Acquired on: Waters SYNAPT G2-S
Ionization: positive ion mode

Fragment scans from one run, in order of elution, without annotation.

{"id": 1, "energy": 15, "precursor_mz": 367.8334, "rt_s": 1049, "peak_mz": [133.9920, 143.9006, 149.0649, 171.9970, 178.0694, 191.0388, 195.8918, 205.8386, 208.1096, 216.8424, 216.8501, 216.8598, 230.8341, 231.8241, 232.8499, 233.8539, 241.0451, 248.8263, 249.8394, 252.8519, 253.8605, 256.8502, 257.0289, 257.8863, 265.8534, 272.0023, 278.8255, 278.8358, 289.8270, 292.8365, 293.8233, 294.9089, 310.7946, 310.8086, 311.8411, 329.8564], "rel": [446, 510, 404, 657, 319, 531, 340, 468, 404, 723, 404, 404, 319, 319, 446, 319, 680, 424, 628, 723, 404, 383, 425, 340, 914, 489, 332, 445, 361, 361, 999, 340, 361, 404, 404, 383]}

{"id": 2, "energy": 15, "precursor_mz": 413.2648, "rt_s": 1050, "peak_mz": [103.8533, 140.9590, 152.0109, 163.8663, 173.8653, 176.9274, 189.0171, 204.8332, 212.8551, 219.8960, 223.1061, 256.8189, 261.2282, 263.7858, 265.8145, 272.0684, 278.8614, 279.7978, 281.3157, 283.8212, 291.7553, 295.8080, 298.8305, 301.1318, 301.1435, 303.1380, 303.7624, 305.7999, 325.8494, 326.7978, 329.8083, 336.7774, 347.8178, 352.7447, 364.7950, 366.7553], "rel": [643, 610, 999, 453, 863, 390, 356, 559, 356, 322, 356, 356, 677, 610, 779, 423, 525, 474, 372, 610, 372, 390, 356, 324, 525, 339, 576, 356, 474, 406, 339, 339, 372, 525, 593, 406]}

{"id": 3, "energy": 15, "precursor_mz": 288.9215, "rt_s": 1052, "peak_mz": [128.8719, 129.0376, 162.9099, 172.8609, 172.8709, 177.9173, 184.8790, 196.8704, 204.8365, 208.8725, 212.8691, 214.8589, 220.8776, 228.8864, 229.8716, 264.8088, 269.9427], "rel": [999, 278, 264, 315, 319, 569, 264, 389, 389, 291, 361, 264, 472, 347, 264, 375, 264]}

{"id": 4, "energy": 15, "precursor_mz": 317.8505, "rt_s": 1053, "peak_mz": [127.8648, 132.9038, 165.0969, 172.9713, 173.8815, 175.8318, 183.8991, 189.9538, 190.8275, 201.8845, 211.8744, 232.8240, 254.8463, 258.1458, 266.8534, 283.8047, 293.9144, 297.0238, 311.8579, 312.7614], "rel": [340, 298, 468, 404, 553, 298, 595, 829, 340, 786, 357, 404, 425, 553, 701, 298, 446, 999, 446, 723]}

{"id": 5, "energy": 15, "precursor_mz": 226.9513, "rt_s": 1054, "peak_mz": [107.9886, 124.1423, 131.8669, 132.9013, 132.9063, 132.9126], "rel": [428, 657, 685, 542, 999, 514]}

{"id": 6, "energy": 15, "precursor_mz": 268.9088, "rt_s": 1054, "peak_mz": [135.0019, 180.9503, 189.8730, 192.8717, 194.0917, 209.8662, 209.8712, 216.8738, 227.8779, 233.8567, 261.7490], "rel": [999, 545, 382, 501, 358, 211, 749, 406, 401, 525, 716]}

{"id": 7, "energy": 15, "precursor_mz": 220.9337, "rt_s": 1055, "peak_mz": [206.7427], "rel": [999]}

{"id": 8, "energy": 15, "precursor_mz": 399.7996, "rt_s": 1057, "peak_mz": [144.9323, 159.0681, 175.0088, 181.8761, 183.1712, 190.1604, 192.0405, 196.8838, 207.8748, 208.0133, 213.0379, 229.8023, 240.8822, 248.8292, 249.8376, 252.0082, 252.8429, 254.8503, 256.8176, 256.8748, 263.7870, 267.8697, 273.8151, 278.3235, 287.7820, 288.8485, 302.8414, 308.8611, 315.9106, 320.7500, 325.7952, 326.8058, 334.8911, 340.7643, 341.8138, 355.7475], "rel": [340, 619, 420, 360, 779, 460, 719, 679, 380, 599, 539, 420, 360, 380, 440, 500, 739, 999, 400, 360, 440, 440, 400, 819, 400, 380, 440, 360, 559, 959, 360, 360, 480, 739, 360, 500]}

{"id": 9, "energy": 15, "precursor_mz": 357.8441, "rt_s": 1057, "peak_mz": [138.9149, 159.0676, 164.0733, 173.8359, 175.8796, 186.8537, 196.9175, 206.8985, 208.8516, 209.8716, 211.8483, 224.9167, 232.8951, 235.8368, 237.9164, 248.8240, 249.8333, 251.8763, 252.8978, 254.8402, 254.8501, 271.8529, 277.8332, 277.8403, 279.0886, 279.8331, 290.8560, 291.8566, 296.8425, 298.0505, 298.8498, 299.8404, 312.0573, 328.7034, 332.8436, 340.7400], "rel": [542, 404, 406, 322, 372, 390, 779, 999, 322, 356, 339, 305, 508, 813, 491, 762, 423, 322, 322, 474, 847, 526, 398, 320, 322, 339, 390, 677, 610, 610, 593, 474, 525, 322, 356, 576]}

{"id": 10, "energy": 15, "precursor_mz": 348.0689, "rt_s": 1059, "peak_mz": [129.9016, 130.8888, 136.0608, 137.0642, 150.9111, 166.0871, 192.7857, 198.0110, 201.9037, 203.8272, 203.8336, 204.8333, 205.8294, 207.0061, 207.9008, 209.8765, 211.8477, 212.8257, 217.8715, 229.7834, 229.8583, 242.8537, 246.8509, 247.8235, 248.8287, 252.8319, 266.8338, 267.8259, 268.8473, 274.8258, 277.8090, 288.8277, 310.7921, 311.8297, 315.8131, 332.8816], "rel": [122, 180, 418, 88, 92, 92, 81, 83, 83, 122, 114, 999, 78, 126, 88, 97, 92, 167, 146, 83, 88, 97, 92, 97, 173, 122, 525, 136, 107, 97, 156, 97, 126, 170, 112, 107]}

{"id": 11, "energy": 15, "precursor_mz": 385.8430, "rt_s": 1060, "peak_mz": [136.9299, 144.0637, 147.9376, 174.0381, 210.8375, 211.8502, 220.9575, 226.8674, 235.8547, 237.9293, 238.8851, 239.0507, 240.8150, 243.0443, 248.8850, 252.8137, 252.9050, 254.8543, 261.7811, 267.7845, 267.8112, 270.7921, 272.8502, 277.8303, 278.8249, 279.8341, 284.9461, 292.8052, 301.8090, 302.7627, 311.8337, 318.8110, 318.8550, 325.8141, 351.8204, 354.7600], "rel": [299, 482, 316, 392, 301, 678, 286, 286, 422, 286, 407, 602, 512, 783, 331, 346, 286, 330, 331, 316, 331, 301, 316, 949, 346, 999, 301, 527, 672, 316, 301, 346, 346, 286, 286, 346]}

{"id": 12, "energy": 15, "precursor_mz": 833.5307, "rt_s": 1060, "peak_mz": [118.9732, 268.0019, 288.8062, 358.1423, 385.1758, 435.1672, 451.1701, 515.0235, 523.6058, 530.7679, 593.6004, 601.0330, 602.6443, 641.5883, 645.5518, 649.6489, 653.7820, 655.3572, 661.7436, 675.5544, 676.6002, 680.1806, 695.9139, 702.4761, 703.5886, 707.5858, 720.0963, 720.6578, 721.6338, 722.5703, 724.5712, 748.8307, 750.5867, 752.6721, 776.5945, 789.7219], "rel": [363, 454, 522, 522, 999, 681, 431, 386, 454, 409, 659, 613, 318, 318, 340, 500, 454, 545, 386, 522, 477, 386, 318, 840, 363, 363, 568, 568, 454, 590, 772, 318, 477, 386, 318, 340]}
